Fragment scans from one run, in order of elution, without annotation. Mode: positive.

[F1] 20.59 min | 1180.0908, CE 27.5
588.532 100
589.534 3
614.547 100
615.490 4
615.557 4

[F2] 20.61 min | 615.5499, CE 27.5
90.873 10
303.229 47
313.273 100
335.254 44
337.273 94
359.255 89
551.556 16

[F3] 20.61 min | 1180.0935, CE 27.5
588.531 100
589.535 29
614.547 43
615.564 30

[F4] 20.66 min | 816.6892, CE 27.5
86.096 3
184.073 100
185.077 2

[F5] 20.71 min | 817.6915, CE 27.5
86.096 3
184.073 100
185.077 13

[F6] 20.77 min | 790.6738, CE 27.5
86.096 3
184.073 100
185.077 3

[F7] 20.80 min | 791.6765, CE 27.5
86.096 3
184.073 100
185.077 14
186.077 3

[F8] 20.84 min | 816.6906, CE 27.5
86.096 3
184.073 100
185.076 5
186.077 2

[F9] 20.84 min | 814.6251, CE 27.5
86.096 3
184.073 100
185.077 8

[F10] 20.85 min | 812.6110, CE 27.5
86.096 4
146.982 3
184.073 100

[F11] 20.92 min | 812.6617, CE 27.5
86.096 4
184.073 100

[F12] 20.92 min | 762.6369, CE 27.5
86.096 3
184.073 100
185.077 3

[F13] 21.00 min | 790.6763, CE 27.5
86.096 3
184.073 100
185.077 16
186.077 9

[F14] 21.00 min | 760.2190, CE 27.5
86.096 3
91.057 11
167.055 14
184.073 100
185.077 5
225.042 5
239.094 9
299.061 19
300.062 9
301.059 11
359.028 9
360.028 5
361.026 8
417.033 4

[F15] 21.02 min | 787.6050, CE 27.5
86.096 3
184.073 100

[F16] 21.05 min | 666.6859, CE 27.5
60.081 3
102.128 100

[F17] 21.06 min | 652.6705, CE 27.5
88.112 100

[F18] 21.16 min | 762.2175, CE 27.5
91.057 12
167.055 14
169.052 6
184.073 100
185.076 7
239.095 7
299.061 14
300.062 10
301.059 18
302.058 6
359.027 5
360.028 5
361.026 11
362.026 5

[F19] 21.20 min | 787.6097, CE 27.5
86.096 3
184.073 100

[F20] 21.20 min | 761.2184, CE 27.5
86.096 4
91.057 10
104.107 9
167.055 11
184.073 100
185.077 8
239.095 6
299.061 14
300.061 11
301.058 10
302.059 4
359.028 5
360.028 6
361.026 7

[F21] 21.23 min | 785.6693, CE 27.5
86.096 3
184.073 100
252.268 9
253.271 6
264.268 96
265.271 58
282.278 9
283.282 6
587.596 3
589.612 2
605.605 5

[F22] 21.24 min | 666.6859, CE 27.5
60.081 3
102.128 100

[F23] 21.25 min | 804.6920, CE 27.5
86.096 3
184.073 100
185.077 20
186.077 12

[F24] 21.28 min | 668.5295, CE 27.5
60.081 3
102.128 100
103.131 22
668.529 26

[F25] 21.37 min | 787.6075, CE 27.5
86.096 3
184.073 100
185.077 2

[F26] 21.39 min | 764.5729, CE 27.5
60.081 3
102.128 100
184.074 4
465.358 2

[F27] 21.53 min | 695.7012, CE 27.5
60.081 2
74.096 2
102.128 100

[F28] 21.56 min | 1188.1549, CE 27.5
252.268 11
264.268 100
265.272 2
282.279 14
558.560 3
576.571 10

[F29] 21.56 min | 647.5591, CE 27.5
81.070 3
95.085 3
109.101 2
250.252 10
251.256 6
252.268 3
262.252 100
263.256 66
264.268 25
265.271 17
280.263 15
281.266 10
282.279 4
629.616 2

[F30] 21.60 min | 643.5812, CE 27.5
95.085 13
303.229 39
337.273 99
341.306 91
359.254 100
363.286 16
579.591 33

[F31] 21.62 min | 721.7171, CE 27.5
60.081 3
102.128 100
262.253 2

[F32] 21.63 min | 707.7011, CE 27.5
88.112 100
262.252 4

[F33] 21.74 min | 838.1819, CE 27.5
86.096 42
146.982 37
184.073 4
614.622 4
654.615 100
655.618 52
778.607 29
779.610 16

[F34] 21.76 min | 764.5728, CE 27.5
60.081 4
102.128 100
184.073 4

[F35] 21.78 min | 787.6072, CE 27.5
86.096 3
184.073 100
185.076 3

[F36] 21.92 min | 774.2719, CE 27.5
91.057 16
167.055 47
184.073 23
225.043 57
226.043 14
227.040 13
239.094 100
240.095 32
241.092 30
295.103 14
299.061 34
300.062 15
301.059 18
614.622 11

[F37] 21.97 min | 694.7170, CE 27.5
60.081 3
102.128 100

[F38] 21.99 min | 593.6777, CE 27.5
282.278 2
309.326 32
310.310 100
327.336 33
338.341 2
593.678 19

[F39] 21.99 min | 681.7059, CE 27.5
71.049 4
74.096 3
81.070 3
83.085 2
88.112 100
89.115 11
95.086 3
97.101 2
135.116 2
381.299 9
382.303 11
409.331 4
410.334 6
576.505 4

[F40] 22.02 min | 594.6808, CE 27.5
264.268 19
282.277 5
309.326 27
310.306 77
311.313 100
327.336 30
328.340 34
594.681 21

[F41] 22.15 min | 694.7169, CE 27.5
60.081 3
102.128 100

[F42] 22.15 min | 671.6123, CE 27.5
167.886 1
167.907 1
177.863 1
333.277 1
339.288 4
361.270 3
367.319 2
389.300 1
671.609 100

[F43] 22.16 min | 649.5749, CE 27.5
252.268 12
253.271 6
262.252 3
264.268 100
265.271 62
282.278 16
283.282 10

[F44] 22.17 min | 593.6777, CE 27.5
65.964 3
309.326 31
310.310 100
311.312 2
327.336 32
593.678 59

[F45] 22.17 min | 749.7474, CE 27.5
60.081 3
88.112 4
102.128 100

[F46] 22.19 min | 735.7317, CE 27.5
88.112 100
102.128 3
184.073 3
264.268 4

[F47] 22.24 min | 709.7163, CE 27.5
88.112 100
264.268 4

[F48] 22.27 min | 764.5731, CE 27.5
60.081 3
88.112 3
102.128 100

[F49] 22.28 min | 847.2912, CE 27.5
86.096 3
91.057 3
167.055 9
184.073 100
185.077 5
225.042 12
226.043 3
239.094 19
240.095 7
295.103 3
299.061 7
300.061 4

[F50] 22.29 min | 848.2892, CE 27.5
91.057 8
167.055 22
184.073 100
185.077 16
225.042 26
226.043 7
227.040 6
239.094 47
240.095 13
241.092 10
295.102 6
299.061 15
300.062 6
301.060 7

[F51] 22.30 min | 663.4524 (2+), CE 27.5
55.029 4
57.070 5
61.258 4
71.086 4
95.085 4
203.179 5
341.304 20
342.308 12
412.769 4
439.202 15
495.265 100
551.328 80
607.389 33
663.449 5

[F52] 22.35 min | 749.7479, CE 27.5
60.081 3
88.112 5
102.128 100

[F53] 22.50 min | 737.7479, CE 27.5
60.081 3
88.112 3
102.128 100

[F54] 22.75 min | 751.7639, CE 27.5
60.081 2
88.112 7
102.128 100

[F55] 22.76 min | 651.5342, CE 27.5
252.268 12
253.272 4
264.268 100
265.271 42
282.278 14
283.282 6

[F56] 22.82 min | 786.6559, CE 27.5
86.096 3
184.073 100

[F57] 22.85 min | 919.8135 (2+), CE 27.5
81.070 25
95.085 30
102.128 40
109.101 32
167.055 35
225.043 46
239.094 100
299.061 44
339.290 62
340.292 35
601.520 47
602.520 78
603.533 42
604.537 80

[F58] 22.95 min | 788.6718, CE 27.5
81.070 2
86.096 3
95.085 3
184.073 100
185.077 5
491.409 6
599.503 2

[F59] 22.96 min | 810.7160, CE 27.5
81.070 2
86.096 4
95.085 3
97.101 2
109.101 2
184.073 100
313.273 3
339.289 2
493.424 2
577.518 9

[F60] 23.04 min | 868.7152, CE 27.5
74.096 100

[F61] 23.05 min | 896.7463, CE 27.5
60.081 3
102.128 100

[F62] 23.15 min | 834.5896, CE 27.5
69.070 2
81.070 3
86.096 4
88.112 4
95.085 3
102.128 6
109.101 2
184.073 100
601.516 3

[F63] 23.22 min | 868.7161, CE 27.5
57.070 2
67.054 3
69.070 2
71.086 2
74.096 100
81.070 5
83.085 2
95.085 5
109.101 3
121.101 2
123.117 2
551.503 3
577.520 5

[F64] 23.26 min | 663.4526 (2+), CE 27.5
57.070 11
71.086 11
81.070 8
85.101 9
97.101 7
337.273 22
341.305 11
342.308 8
412.771 8
439.202 13
454.818 7
495.265 100
551.328 78
607.390 29

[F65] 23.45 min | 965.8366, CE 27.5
88.112 100
89.115 8
102.128 4

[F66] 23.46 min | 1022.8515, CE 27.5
67.054 2
81.070 2
86.096 4
93.070 2
109.101 2
184.073 100
264.268 3

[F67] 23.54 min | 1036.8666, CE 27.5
86.097 4
184.073 100

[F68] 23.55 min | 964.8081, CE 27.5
60.081 4
88.112 21
102.128 100

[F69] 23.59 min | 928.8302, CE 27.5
60.081 3
102.128 100

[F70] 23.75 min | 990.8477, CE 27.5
60.081 5
88.112 100

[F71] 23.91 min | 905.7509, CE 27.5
60.081 3
74.096 3
102.128 100
103.131 9

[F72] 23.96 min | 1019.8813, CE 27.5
88.112 100
89.115 6
102.128 3

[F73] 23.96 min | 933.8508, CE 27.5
60.081 3
102.128 100
103.131 25
130.159 3

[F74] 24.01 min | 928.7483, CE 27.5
67.054 2
74.096 100
81.070 5
83.085 2
95.085 3
102.128 4
109.101 3
928.745 2

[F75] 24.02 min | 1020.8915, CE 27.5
88.112 100
89.115 4
102.128 5

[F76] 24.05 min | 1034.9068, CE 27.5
60.081 4
102.128 100
103.131 3

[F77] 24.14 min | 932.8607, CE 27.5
60.081 4
74.096 4
102.128 100

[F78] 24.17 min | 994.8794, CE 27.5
88.112 100

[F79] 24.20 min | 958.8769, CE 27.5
60.081 3
74.096 2
102.128 100

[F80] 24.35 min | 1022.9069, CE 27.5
88.112 100
89.115 2
102.128 3

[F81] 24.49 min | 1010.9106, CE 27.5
60.081 3
74.096 3
102.128 100

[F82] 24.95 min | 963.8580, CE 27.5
60.081 3
102.128 100
103.131 9

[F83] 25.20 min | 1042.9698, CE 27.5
60.081 3
102.128 100
156.113 3

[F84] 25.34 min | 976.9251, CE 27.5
74.096 2
88.112 100
89.115 2
102.128 4

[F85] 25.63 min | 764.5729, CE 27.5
60.081 3
102.128 100
623.502 2

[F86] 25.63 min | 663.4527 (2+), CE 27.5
91.810 8
341.303 12
412.770 18
427.758 6
439.202 14
454.817 18
469.800 10
495.265 100
496.864 11
511.852 12
538.910 10
539.912 8
551.328 71
607.389 34

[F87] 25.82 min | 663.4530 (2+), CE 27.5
341.306 11
412.770 18
427.757 7
439.202 17
454.817 18
469.801 8
495.265 100
496.864 12
511.852 13
538.910 13
539.911 7
551.328 77
607.388 34
620.900 9

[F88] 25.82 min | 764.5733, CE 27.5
60.081 3
102.128 100

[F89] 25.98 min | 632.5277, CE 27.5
60.081 3
88.112 3
102.128 100

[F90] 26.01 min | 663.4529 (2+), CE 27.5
341.304 16
342.309 8
412.768 19
427.756 10
439.202 10
454.815 17
495.265 100
496.863 13
497.866 8
511.847 11
538.909 18
539.909 8
551.328 79
607.389 32

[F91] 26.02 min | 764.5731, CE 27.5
60.081 3
102.128 100

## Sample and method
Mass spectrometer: Thermo Q Exactive Orbitrap
Study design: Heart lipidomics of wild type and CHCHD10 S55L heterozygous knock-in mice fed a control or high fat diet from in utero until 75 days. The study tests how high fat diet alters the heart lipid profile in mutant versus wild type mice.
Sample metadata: run type: pooled QC; method: positive mode; treatment: High Fat Diet; sample source: Heart; material: Heart
Study: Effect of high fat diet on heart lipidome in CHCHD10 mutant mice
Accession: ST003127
